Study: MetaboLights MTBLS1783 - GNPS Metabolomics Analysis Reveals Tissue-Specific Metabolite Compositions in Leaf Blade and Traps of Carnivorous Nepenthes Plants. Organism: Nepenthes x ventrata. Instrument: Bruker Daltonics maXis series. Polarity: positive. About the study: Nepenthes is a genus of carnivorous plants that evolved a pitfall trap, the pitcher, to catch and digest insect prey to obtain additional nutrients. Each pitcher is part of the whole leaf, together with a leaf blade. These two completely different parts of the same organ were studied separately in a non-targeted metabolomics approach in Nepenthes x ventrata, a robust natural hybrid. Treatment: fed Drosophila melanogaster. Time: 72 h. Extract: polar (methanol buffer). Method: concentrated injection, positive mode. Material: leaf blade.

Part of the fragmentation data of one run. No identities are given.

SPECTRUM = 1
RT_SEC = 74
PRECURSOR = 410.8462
Product m/z	Rel. Int.
122.9248	100
190.9109	20
245.0498	16
124.9234	14
206.8859	8
274.8753	8
185.0306	8
90.9773	7
158.9646	6
203.0354	5
136.9444	5
207.9033	5
122.9512	5
153.0327	4

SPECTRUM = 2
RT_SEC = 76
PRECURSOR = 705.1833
Product m/z	Rel. Int.
705.1851	100
122.9249	18
543.1342	14
212.9559	13
192.9107	10
403.0603	10
342.9403	10
544.1491	10
332.9299	9
120.9641	8
472.0460	8
124.9211	8
356.9208	7
554.8364	7

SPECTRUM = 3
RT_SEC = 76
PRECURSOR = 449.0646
Product m/z	Rel. Int.
381.0796	100
365.1034	58
106.9505	38
203.0505	18
242.9246	16
237.0080	13
383.0764	12
186.9833	9
404.0914	9
253.0295	9
314.0120	8
166.9552	8
185.0374	8
403.0850	8

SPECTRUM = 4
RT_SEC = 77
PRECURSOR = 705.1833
Product m/z	Rel. Int.
705.1870	100
122.9249	26
245.0488	13
419.0312	13
229.9827	11
234.9352	10
543.1373	10
554.9967	10
150.9533	7
608.8242	7
242.9187	7
502.9823	6
568.8019	6
228.9228	6

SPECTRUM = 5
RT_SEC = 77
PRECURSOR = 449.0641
Product m/z	Rel. Int.
381.0816	100
365.1081	51
222.9969	17
203.0511	16
212.9556	14
383.0832	14
106.9497	12
361.4154	11
374.9302	9
138.0207	9
166.9551	9
180.9838	9
366.1125	9
403.0540	9

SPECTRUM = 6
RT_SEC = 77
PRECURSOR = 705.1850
Product m/z	Rel. Int.
705.1879	100
543.1265	40
484.8794	13
544.1317	11
571.1091	10
403.0651	10
178.9634	10
188.9422	10
320.8701	9
297.9626	9
313.9422	9
372.9059	9
441.0138	9
468.9494	9

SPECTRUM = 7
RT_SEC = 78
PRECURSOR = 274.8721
Product m/z	Rel. Int.
122.9241	100
124.9226	21
71.0517	14
187.0366	10
189.0337	9
98.0159	9
70.0365	9
155.0324	8
150.9613	7
84.9111	6
128.0439	6
173.0298	5
198.9895	5
113.0071	5

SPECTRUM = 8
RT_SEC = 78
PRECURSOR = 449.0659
Product m/z	Rel. Int.
381.0779	100
365.1049	83
203.0513	29
403.0615	23
106.9499	15
120.9686	14
233.9940	11
309.8774	11
192.9788	10
292.9632	10
405.0912	10
78.9551	10
212.9579	9
242.9198	9

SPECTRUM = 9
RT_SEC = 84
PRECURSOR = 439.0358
Product m/z	Rel. Int.
96.9216	100
365.1058	42
381.0820	26
203.0518	19
98.9175	15
258.9801	9
87.0071	8
365.1483	7
245.0001	6
62.9814	6
329.0480	5
153.0281	5
181.0066	5
158.9668	5

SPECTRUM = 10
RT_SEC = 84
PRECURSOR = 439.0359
Product m/z	Rel. Int.
96.9220	100
365.1041	74
98.9176	23
381.0771	17
240.9534	10
202.9155	8
93.0715	7
203.0492	6
256.9240	6
243.0196	6
246.0489	6
258.9571	5
366.1076	5
116.9294	5

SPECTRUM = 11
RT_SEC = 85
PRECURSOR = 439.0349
Product m/z	Rel. Int.
96.9208	100
365.1053	85
98.9189	33
381.0779	20
183.0156	8
366.1164	6
98.9405	6
383.0445	6
229.0256	6
221.9597	5
259.0494	5
205.0560	5
421.7850	5
385.1104	4

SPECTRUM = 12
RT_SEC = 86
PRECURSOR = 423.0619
Product m/z	Rel. Int.
365.1046	100
203.0535	21
366.1124	11
185.0431	6
367.1165	5
112.8951	5
275.0591	5
167.0152	4
114.8896	4
188.9770	4

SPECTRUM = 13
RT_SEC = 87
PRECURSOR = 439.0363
Product m/z	Rel. Int.
96.9208	100
365.1053	72
98.9186	38
381.0807	14
366.1100	10
96.9434	7
128.9907	7
158.0299	7
110.9723	6
194.0361	5
139.0349	5
219.0264	5
112.8960	5
154.9541	5

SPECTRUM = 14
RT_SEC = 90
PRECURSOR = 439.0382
Product m/z	Rel. Int.
96.9218	100
365.1083	32
98.9186	22
381.0847	16
258.9852	10
301.0458	8
179.0146	8
257.9937	8
230.9684	7
148.0801	7
293.9311	7
382.0879	7
350.1003	6
96.9511	5

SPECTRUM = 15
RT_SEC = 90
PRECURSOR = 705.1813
Product m/z	Rel. Int.
705.1882	100
543.1295	29
275.0622	24
425.1164	13
437.0874	13
112.8934	11
348.0854	10
260.9877	9
348.8382	9
365.1038	9
245.0530	8
365.8924	8
528.1584	8
98.9190	7

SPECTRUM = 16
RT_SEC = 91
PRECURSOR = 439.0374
Product m/z	Rel. Int.
96.9212	100
365.1051	41
98.9191	37
382.0864	10
383.0793	9
381.0819	9
269.0358	8
278.0069	7
293.0074	7
182.8649	7
180.9716	6
367.1062	6
158.0020	6
330.9756	6

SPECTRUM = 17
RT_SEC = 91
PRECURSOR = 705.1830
Product m/z	Rel. Int.
705.1913	100
245.0523	19
545.1328	19
543.1154	18
543.1473	15
112.8955	14
544.1228	13
404.0606	11
503.8990	11
197.8504	11
305.0755	11
364.8754	10
576.9542	9
254.9351	8

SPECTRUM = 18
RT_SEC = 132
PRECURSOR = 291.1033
Product m/z	Rel. Int.
291.1048	100
161.0898	11
88.0760	11
130.0476	8
89.0763	8
169.1006	8
130.0843	8
131.0014	8
132.9807	8
148.0587	7
68.0495	6
53.9381	6
154.0536	5
219.9766	5

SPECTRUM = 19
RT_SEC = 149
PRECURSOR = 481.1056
Product m/z	Rel. Int.
352.0645	100
122.0271	38
231.0420	33
481.1038	28
84.0451	24
130.0513	23
251.0682	17
199.0687	16
335.0347	13
153.9978	9
353.0667	9
171.0769	8
184.0646	7
178.0015	7

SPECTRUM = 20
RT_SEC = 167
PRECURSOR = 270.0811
Product m/z	Rel. Int.
217.0341	100
161.0452	61
75.0448	13
59.0500	13
87.0532	13
103.0426	13
219.0381	12
218.0340	10
119.0366	10
85.0277	10
233.0648	9
97.9795	9
139.0745	8
55.0162	8

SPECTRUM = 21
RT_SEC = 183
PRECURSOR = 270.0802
Product m/z	Rel. Int.
217.0337	100
161.0436	48
189.0362	18
131.0324	14
85.0290	14
103.0402	13
218.0433	12
235.0510	10
123.0426	10
87.0483	9
146.9586	9
170.9153	8
88.0455	8
80.0484	7

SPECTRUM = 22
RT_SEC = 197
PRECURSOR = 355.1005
Product m/z	Rel. Int.
355.0985	100
192.0367	17
193.0513	14
185.0432	13
87.0431	12
180.0416	11
84.0418	9
324.0809	8
148.0615	8
281.1388	7
296.0580	6
211.0545	5

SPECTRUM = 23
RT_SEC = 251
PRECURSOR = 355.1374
Product m/z	Rel. Int.
147.0800	100
193.0871	97
175.0763	92
119.0843	26
107.0661	9
97.0022	8
132.0566	7
130.1171	6
151.0788	6
194.0855	6
59.9556	6
142.1101	5
83.9240	5
131.0741	5

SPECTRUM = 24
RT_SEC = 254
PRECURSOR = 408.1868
Product m/z	Rel. Int.
167.0697	100
211.0967	20
229.1084	12
85.0268	8
246.9862	8
175.0762	7
97.0281	6
145.9696	6
164.9969	6
253.1107	6
241.1052	5
335.9898	5
116.0659	5
182.0913	5

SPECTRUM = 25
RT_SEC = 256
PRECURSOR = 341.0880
Product m/z	Rel. Int.
179.0333	100
133.0271	20
180.0361	16
123.0449	15
161.1354	8
81.0333	7
135.0419	7
181.0499	7
77.0369	7
225.0133	6
103.0874	6
95.0625	5
195.1063	4

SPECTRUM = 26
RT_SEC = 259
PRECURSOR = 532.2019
Product m/z	Rel. Int.
191.0708	100
215.0712	18
85.0280	16
145.0486	12
353.1243	11
173.0663	9
354.1247	7
281.0836	7
192.0736	7
85.0446	5
190.0613	5
257.0792	5
127.0388	5
343.1294	5

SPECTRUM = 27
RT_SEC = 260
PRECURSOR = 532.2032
Product m/z	Rel. Int.
191.0708	100
85.0284	21
91.0371	14
192.0749	11
353.1225	8
257.0789	8
145.0662	7
258.0853	7
245.0816	6
155.0591	5
173.0583	5
189.0529	5
215.0706	5
191.0933	4

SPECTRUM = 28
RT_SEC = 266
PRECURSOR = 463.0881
Product m/z	Rel. Int.
287.0537	100
288.0562	12
132.0218	5
86.0949	5
175.0748	5
123.0814	5
287.1107	5
86.0614	4
299.1339	4
229.0719	4

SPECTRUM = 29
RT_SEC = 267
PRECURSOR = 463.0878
Product m/z	Rel. Int.
287.0538	100
288.0542	22
463.0837	13
286.0624	4
285.0402	4

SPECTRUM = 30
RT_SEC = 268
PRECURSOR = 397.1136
Product m/z	Rel. Int.
189.0554	100
217.0489	89
235.0605	70
190.0565	28
131.0503	15
236.0676	12
218.0536	11
397.1098	9
129.9751	8
190.0954	8
161.0583	7
81.0345	6
219.0479	6
85.0265	5

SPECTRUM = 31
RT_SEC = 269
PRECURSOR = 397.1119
Product m/z	Rel. Int.
217.0482	100
189.0544	96
235.0603	40
236.0651	10
218.0518	7
190.0590	6
189.0848	5
105.0699	5
241.0152	5
128.0708	5
235.0880	4
115.0526	4
294.9698	4

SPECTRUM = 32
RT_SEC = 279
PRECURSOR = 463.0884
Product m/z	Rel. Int.
287.0543	100
463.0846	33
288.0565	15
241.0511	11
307.0442	8
316.0875	7
190.1746	6
289.0622	6
297.0949	5
162.0689	5
315.0512	5
283.0796	4

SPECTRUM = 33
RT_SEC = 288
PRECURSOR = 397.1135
Product m/z	Rel. Int.
235.0613	100
191.0686	17
151.0382	11
190.0607	8
192.0717	7
189.0531	7
235.0925	5
395.1228	5
217.0494	5
236.0634	5
174.1609	4
193.0539	4
134.0447	4

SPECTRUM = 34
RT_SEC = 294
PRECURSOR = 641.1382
Product m/z	Rel. Int.
303.0492	100
465.1044	21
304.0515	13
641.1346	12
113.0242	8
131.0381	7
85.0262	6
466.1126	5
141.0198	5
292.2093	5
426.0563	5
55.9976	4

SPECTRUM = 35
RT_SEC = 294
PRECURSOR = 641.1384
Product m/z	Rel. Int.
303.0495	100
465.1036	29
304.0543	27
113.0247	14
641.1338	9
131.0572	5
224.2280	4
117.0181	4

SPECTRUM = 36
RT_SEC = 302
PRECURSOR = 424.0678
Product m/z	Rel. Int.
153.0189	100
240.0328	48
317.0128	34
180.9963	19
335.0226	17
194.0255	16
155.0147	15
154.0208	15
279.0323	13
307.0276	13
424.0635	12
319.0374	11
271.0049	11
261.0236	8

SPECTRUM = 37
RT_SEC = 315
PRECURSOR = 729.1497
Product m/z	Rel. Int.
153.0167	100
271.0599	33
289.0695	23
287.0539	18
151.0392	16
411.1085	15
247.0588	15
163.0385	13
259.0579	13
283.0602	10
559.1232	10
139.0376	10
441.0696	8
167.0360	8

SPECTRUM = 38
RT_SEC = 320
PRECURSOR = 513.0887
Product m/z	Rel. Int.
153.0174	100
171.0278	16
315.0678	11
162.0241	9
69.0359	8
103.0405	7
133.0617	7
316.0723	7
158.0436	7
97.0290	6
297.0565	6
172.0356	6
224.0253	6
231.0255	6

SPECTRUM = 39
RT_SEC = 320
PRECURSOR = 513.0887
Product m/z	Rel. Int.
153.0193	100
315.0690	33
97.0285	24
154.0206	24
127.0355	16
218.0529	10
297.0677	8
279.0865	7
171.0307	7
215.0603	7
145.0473	6
161.0571	6
128.0406	5
210.0783	5

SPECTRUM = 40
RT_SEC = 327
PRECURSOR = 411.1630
Product m/z	Rel. Int.
411.1594	100
232.0118	10
158.0256	9
187.0945	8
191.0619	6

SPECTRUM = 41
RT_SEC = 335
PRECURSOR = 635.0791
Product m/z	Rel. Int.
344.0006	100
345.0059	49
483.0367	29
482.0260	18
139.0397	18
302.9909	17
497.0611	15
123.0448	14
318.9935	14
301.9844	14
501.0475	12
635.0834	11
252.9798	10
346.0097	10

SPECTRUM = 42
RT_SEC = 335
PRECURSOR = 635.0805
Product m/z	Rel. Int.
343.9964	100
345.0053	99
482.0271	30
497.0526	27
123.0426	21
302.9955	20
358.0058	20
206.9712	19
210.9609	18
483.0337	18
317.0135	17
326.9936	15
327.9968	15
195.9774	15

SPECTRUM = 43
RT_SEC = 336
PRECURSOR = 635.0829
Product m/z	Rel. Int.
345.0034	100
343.9969	72
314.9958	25
483.0366	25
482.0317	22
123.0428	20
224.9830	18
359.9930	18
328.0049	11
617.0780	11
375.0172	10
346.0096	10
316.0022	10
497.0401	9

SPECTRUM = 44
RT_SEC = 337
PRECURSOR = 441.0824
Product m/z	Rel. Int.
153.0185	100
179.0323	25
271.0595	18
183.0433	9
157.0680	9
94.0690	9
287.0567	7
172.9893	7
84.0439	6
243.1223	6
123.0472	6
64.9200	6
254.0575	5
229.0546	5

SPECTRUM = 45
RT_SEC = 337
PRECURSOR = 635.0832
Product m/z	Rel. Int.
343.9985	100
345.0026	55
483.0375	32
497.0481	31
301.9904	19
317.0061	17
342.9949	17
299.0019	16
499.0526	16
635.0845	14
139.0367	13
500.0386	13
224.9847	13
326.9918	13

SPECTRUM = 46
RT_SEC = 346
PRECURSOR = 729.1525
Product m/z	Rel. Int.
153.0178	100
271.0600	25
411.1140	20
289.0712	19
247.0581	17
245.0388	14
559.1351	14
163.0377	13
287.0709	11
313.0743	11
175.0428	11
123.0433	11
94.9326	10
729.1513	10

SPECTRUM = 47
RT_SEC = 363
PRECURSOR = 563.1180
Product m/z	Rel. Int.
259.0590	100
393.0960	84
271.0591	56
563.1210	35
187.0392	29
123.0428	25
189.0554	18
247.0623	17
253.0481	17
394.0966	16
163.0377	16
213.0532	14
272.0639	12
247.1657	12

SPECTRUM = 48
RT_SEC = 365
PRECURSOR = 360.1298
Product m/z	Rel. Int.
149.0241	100
163.0401	66
181.0478	32
135.0423	23
290.1393	18
84.0454	15
131.0495	13
159.0788	12
150.0281	11
132.0547	11
241.0451	10
259.0668	10
130.0779	10
273.0450	10

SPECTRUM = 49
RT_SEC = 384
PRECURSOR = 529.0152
Product m/z	Rel. Int.
271.0225	100
363.0492	52
317.0294	43
153.0158	37
335.0449	35
215.0318	30
127.0366	24
243.0231	18
244.9872	18
266.9589	15
272.0266	15
327.9657	14
274.9647	13
228.0064	13

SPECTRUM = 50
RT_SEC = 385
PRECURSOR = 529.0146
Product m/z	Rel. Int.
271.0237	100
335.0434	71
153.0185	68
317.0314	37
243.0283	33
342.9556	28
363.0556	23
255.0267	22
314.9612	21
370.9994	19
288.9828	17
274.9631	17
318.0348	17
337.0490	16

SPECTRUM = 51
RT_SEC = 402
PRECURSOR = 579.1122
Product m/z	Rel. Int.
153.0171	100
247.0591	48
271.0577	42
123.0456	35
163.0365	32
287.0540	29
283.0567	29
275.0535	23
301.0708	21
191.0318	21
272.1500	20
237.0569	20
140.0416	19
245.0443	16

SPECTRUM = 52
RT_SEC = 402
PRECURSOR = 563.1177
Product m/z	Rel. Int.
393.0953	100
259.0603	64
217.0472	26
563.1216	25
189.0513	24
271.0602	20
123.0446	19
163.0394	15
241.0444	15
272.0593	15
153.0202	14
283.0589	13
261.0915	12
207.0290	12

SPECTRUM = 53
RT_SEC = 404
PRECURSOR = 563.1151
Product m/z	Rel. Int.
259.0589	100
271.0575	86
393.0992	71
163.0401	40
189.0563	21
260.0686	18
153.0213	17
207.0638	17
394.1002	17
135.0460	16
563.1125	15
73.0283	14
123.0494	13
151.0393	12

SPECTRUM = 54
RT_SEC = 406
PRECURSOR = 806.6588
Product m/z	Rel. Int.
153.0181	100
271.0606	33
123.0427	30
289.0681	23
247.0575	22
163.0357	22
139.0421	21
283.0644	20
407.0764	19
135.0455	18
284.0659	17
301.0741	17
654.1446	16
341.0724	16

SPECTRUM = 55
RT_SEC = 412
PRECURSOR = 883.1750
Product m/z	Rel. Int.
153.0189	100
271.0596	73
123.0444	42
409.0880	23
563.1174	20
393.0976	17
291.0492	13
273.0671	13
283.0586	12
394.1058	11
443.0916	11
411.1073	11
441.0787	10
276.0670	9

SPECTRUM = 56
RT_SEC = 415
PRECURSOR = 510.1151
Product m/z	Rel. Int.
153.0174	100
340.0797	34
282.0624	28
264.0472	21
123.0482	21
147.0432	19
154.0194	15
150.0305	14
265.0584	13
273.0602	13
197.0344	12
197.0575	12
301.0715	11
174.0292	10

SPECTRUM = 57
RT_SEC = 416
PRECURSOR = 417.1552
Product m/z	Rel. Int.
167.0694	100
417.1536	33
181.0497	20
173.0575	20
123.0425	16
387.1374	13
155.0601	11
145.0639	9
168.0756	9
355.1229	9
233.0802	8
160.1166	7
153.0174	7
276.0492	7

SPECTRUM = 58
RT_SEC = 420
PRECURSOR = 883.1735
Product m/z	Rel. Int.
153.0177	100
271.0608	40
441.0807	22
409.0922	22
139.0398	12
259.0550	11
287.0561	9
123.0446	9
154.0201	8
247.0630	8
151.0372	7
273.0709	7
331.0497	6
421.0972	6

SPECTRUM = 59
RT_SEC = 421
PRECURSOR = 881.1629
Product m/z	Rel. Int.
153.0181	100
271.0587	24
154.0197	15
247.0614	13
272.0597	11
151.0409	10
441.0736	10
287.0538	9
283.0641	8
443.0972	8
442.0884	8
303.0471	7
409.0918	7
415.0785	7

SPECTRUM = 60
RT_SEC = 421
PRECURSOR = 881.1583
Product m/z	Rel. Int.
153.0178	100
271.0583	39
441.0818	19
259.0640	11
415.0872	11
123.0450	10
273.0734	8
563.1271	8
283.0583	8
442.0830	8
409.0923	7
153.0408	6
247.0617	6
267.0674	6
